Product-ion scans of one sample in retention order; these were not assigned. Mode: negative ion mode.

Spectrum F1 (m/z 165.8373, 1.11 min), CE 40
{"peaks": [[79.957,0.042],[108.045,0.174],[136.040,0.026],[138.056,0.116],[165.837,1.000]]}

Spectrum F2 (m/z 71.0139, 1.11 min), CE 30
{"peaks": [[65.184,0.311],[71.014,1.000]]}

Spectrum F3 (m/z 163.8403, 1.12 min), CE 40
{"peaks": [[53.299,0.025],[67.193,0.022],[76.693,0.026],[82.200,0.023],[90.279,0.022],[117.920,0.036],[121.546,0.025],[163.840,1.000]]}

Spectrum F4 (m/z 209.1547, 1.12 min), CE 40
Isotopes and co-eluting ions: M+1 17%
{"peaks": [[78.919,0.049],[121.030,0.060],[201.072,0.288],[202.079,1.000],[202.103,0.056],[203.087,0.952],[209.155,0.516]]}

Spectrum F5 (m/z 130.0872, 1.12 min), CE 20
{"peaks": [[69.525,0.036],[80.488,0.036],[107.775,0.033],[114.803,0.030],[130.087,1.000]]}

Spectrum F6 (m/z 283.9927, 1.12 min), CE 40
{"peaks": [[116.929,0.434],[117.929,0.513],[139.076,0.065],[183.067,0.093],[201.073,0.215],[202.079,1.000],[203.087,0.786],[265.984,0.144],[283.995,0.042]]}

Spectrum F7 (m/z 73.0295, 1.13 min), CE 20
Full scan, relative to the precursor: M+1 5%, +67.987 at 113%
{"peaks": [[50.419,1.000]]}

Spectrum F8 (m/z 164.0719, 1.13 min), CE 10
{"peaks": [[63.887,0.420],[109.106,0.380],[145.157,0.389],[164.072,1.000]]}

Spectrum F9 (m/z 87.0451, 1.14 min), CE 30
{"peaks": [[50.023,0.212],[76.898,0.172],[87.045,1.000]]}

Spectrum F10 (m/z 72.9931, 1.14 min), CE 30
{"peaks": [[67.013,0.633],[72.993,1.000]]}

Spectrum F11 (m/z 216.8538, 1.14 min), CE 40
{"peaks": [[59.014,0.671],[61.988,0.211],[99.926,0.065],[116.929,0.834],[170.888,0.064],[174.993,0.217],[199.851,1.000],[201.072,0.186],[202.056,0.041],[202.079,0.604],[203.087,0.611],[216.854,0.712]]}

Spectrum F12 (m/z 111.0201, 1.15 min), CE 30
{"peaks": [[110.976,0.281],[111.000,0.170],[111.010,0.328],[111.020,1.000],[111.031,0.290]]}

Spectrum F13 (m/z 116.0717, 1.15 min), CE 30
{"peaks": [[99.926,1.000],[116.072,0.400]]}

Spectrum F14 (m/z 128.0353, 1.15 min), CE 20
{"peaks": [[102.096,0.046],[128.035,1.000]]}

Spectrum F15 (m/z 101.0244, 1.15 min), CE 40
{"peaks": [[59.014,1.000]]}

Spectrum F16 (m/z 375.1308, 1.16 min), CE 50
{"peaks": [[79.957,0.060],[94.022,0.041],[166.932,0.048],[201.071,0.280],[202.079,1.000],[203.087,0.987],[221.156,0.041],[243.082,0.135],[255.090,0.089],[271.077,0.626]]}

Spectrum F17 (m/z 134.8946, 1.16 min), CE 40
{"peaks": [[66.010,0.028],[93.021,0.011],[99.926,0.041],[108.032,0.018],[134.895,1.000]]}

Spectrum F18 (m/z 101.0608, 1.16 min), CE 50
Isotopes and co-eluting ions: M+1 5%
{"peaks": [[100.926,0.043],[100.933,0.031],[100.946,0.105],[101.061,1.000]]}

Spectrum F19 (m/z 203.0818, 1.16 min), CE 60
{"peaks": [[59.014,0.383],[75.032,0.102],[117.929,0.124],[201.071,1.000]]}

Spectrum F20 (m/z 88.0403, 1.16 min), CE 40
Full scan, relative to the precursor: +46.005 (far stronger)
{"peaks": [[79.825,0.181],[88.041,1.000]]}

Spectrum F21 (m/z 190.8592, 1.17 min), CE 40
{"peaks": [[61.988,0.084],[144.866,1.000],[190.860,0.049]]}

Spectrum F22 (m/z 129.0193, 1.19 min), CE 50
{"peaks": [[50.869,0.910],[55.781,1.000],[56.568,0.923],[64.048,0.866],[70.362,0.850],[78.221,0.942],[89.593,0.869],[90.991,0.902]]}

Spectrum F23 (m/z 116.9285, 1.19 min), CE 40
{"peaks": [[90.010,0.187],[100.926,1.000]]}

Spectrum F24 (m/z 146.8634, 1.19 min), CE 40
{"peaks": [[61.988,1.000],[66.010,0.050],[92.013,0.052],[119.024,0.043],[146.863,0.117]]}

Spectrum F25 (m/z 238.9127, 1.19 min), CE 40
{"peaks": [[59.014,0.088],[61.988,0.064],[74.991,0.083],[91.022,0.076],[116.929,0.237],[142.925,0.054],[149.010,0.040],[176.895,0.044],[194.906,0.167],[201.072,0.077],[202.079,0.280],[203.087,0.276],[223.028,1.000],[238.914,0.051]]}

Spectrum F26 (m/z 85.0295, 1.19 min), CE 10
{"peaks": [[57.994,0.078],[85.030,1.000]]}

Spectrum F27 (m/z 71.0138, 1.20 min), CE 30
{"peaks": [[69.696,0.268],[71.014,1.000]]}

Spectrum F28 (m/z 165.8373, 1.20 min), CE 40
{"peaks": [[60.037,0.023],[79.957,0.050],[108.046,0.110],[138.056,0.057],[165.837,1.000]]}

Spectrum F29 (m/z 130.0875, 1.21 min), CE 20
{"peaks": [[86.713,0.038],[130.087,1.000]]}

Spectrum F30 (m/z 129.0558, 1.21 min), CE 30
{"peaks": [[85.030,0.374],[129.056,1.000]]}

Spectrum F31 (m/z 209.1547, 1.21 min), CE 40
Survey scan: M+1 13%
{"peaks": [[99.926,0.073],[134.895,0.063],[201.071,0.278],[202.079,1.000],[203.087,0.933],[209.155,0.531]]}

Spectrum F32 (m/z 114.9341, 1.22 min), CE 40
{"peaks": [[84.939,0.031],[86.955,0.014],[97.931,0.202],[99.926,0.053],[114.934,1.000]]}

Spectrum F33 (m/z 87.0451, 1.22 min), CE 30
{"peaks": [[66.020,0.149],[71.317,0.182],[72.185,0.144],[76.764,0.168],[87.045,1.000]]}

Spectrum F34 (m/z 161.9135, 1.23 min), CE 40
{"peaks": [[115.921,1.000],[117.929,0.294],[143.926,0.051],[161.914,0.226]]}

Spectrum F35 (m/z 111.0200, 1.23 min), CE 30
{"peaks": [[68.026,0.149],[111.020,1.000]]}

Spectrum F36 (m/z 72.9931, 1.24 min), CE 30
{"peaks": [[72.993,0.021],[73.030,1.000],[73.052,0.008]]}

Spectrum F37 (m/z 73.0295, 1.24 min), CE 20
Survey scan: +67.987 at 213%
{"peaks": [[55.879,0.969],[56.507,0.902],[59.224,1.000]]}

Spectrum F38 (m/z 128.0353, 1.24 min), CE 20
{"peaks": [[55.136,0.051],[104.789,0.051],[112.583,0.043],[113.239,0.047],[128.036,1.000]]}

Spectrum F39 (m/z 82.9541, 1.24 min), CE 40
{"peaks": [[66.959,0.023],[82.954,1.000]]}

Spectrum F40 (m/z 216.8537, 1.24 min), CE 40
{"peaks": [[59.014,1.000],[61.988,0.284],[116.929,0.535],[170.888,0.126],[174.993,0.335],[199.851,0.691],[201.072,0.301],[202.079,0.883],[203.087,0.874],[216.854,0.468]]}

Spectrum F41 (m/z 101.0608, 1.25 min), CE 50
{"peaks": [[55.955,0.036],[101.061,1.000]]}

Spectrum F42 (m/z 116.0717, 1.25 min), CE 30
{"peaks": [[99.926,1.000],[116.072,0.426]]}

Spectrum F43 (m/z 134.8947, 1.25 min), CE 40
{"peaks": [[66.010,0.025],[79.957,0.043],[93.021,0.011],[99.926,0.041],[108.032,0.018],[134.895,1.000]]}

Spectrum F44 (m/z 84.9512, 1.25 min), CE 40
{"peaks": [[68.956,0.018],[84.951,1.000]]}

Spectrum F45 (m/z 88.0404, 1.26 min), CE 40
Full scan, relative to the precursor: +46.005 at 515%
{"peaks": [[51.949,0.170],[88.040,1.000]]}

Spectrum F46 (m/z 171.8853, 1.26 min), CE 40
{"peaks": [[61.988,0.647],[72.896,0.066],[96.011,0.056],[97.049,0.062],[125.893,1.000],[171.886,0.228]]}

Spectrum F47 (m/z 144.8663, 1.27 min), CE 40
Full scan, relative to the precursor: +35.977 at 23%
{"peaks": [[66.010,0.169],[73.030,0.085],[144.867,1.000]]}

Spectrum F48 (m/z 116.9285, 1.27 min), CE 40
{"peaks": [[66.010,0.045],[90.010,0.192],[100.926,1.000]]}

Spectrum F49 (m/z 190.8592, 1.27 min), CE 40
{"peaks": [[61.988,0.086],[144.866,1.000],[190.859,0.061]]}

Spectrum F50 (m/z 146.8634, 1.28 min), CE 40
{"peaks": [[61.988,1.000],[66.010,0.048],[92.013,0.042],[119.024,0.045],[146.863,0.105]]}

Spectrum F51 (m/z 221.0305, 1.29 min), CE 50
{"peaks": [[59.014,0.086],[61.988,0.093],[125.875,0.312],[156.921,0.083],[178.984,0.100],[192.788,0.041],[201.071,0.216],[202.079,1.000],[202.103,0.071],[202.976,0.048],[203.086,0.874]]}

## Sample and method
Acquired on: Thermo Orbitrap Exploris 120
Run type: pooled QC
Sample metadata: material: Colon; chromatography: HILIC; Atlantis Premier BEH Z-HILIC Column (2.1 × 100 mm, 1.7 μm)
Data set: Metabolic Flux Analysis of Glycolysis and the Pentose Phosphate Pathway Using U-¹³C-Glucose Stable Isotope Tracing in WT type and TIGAR-knockout HIEC-6 cells
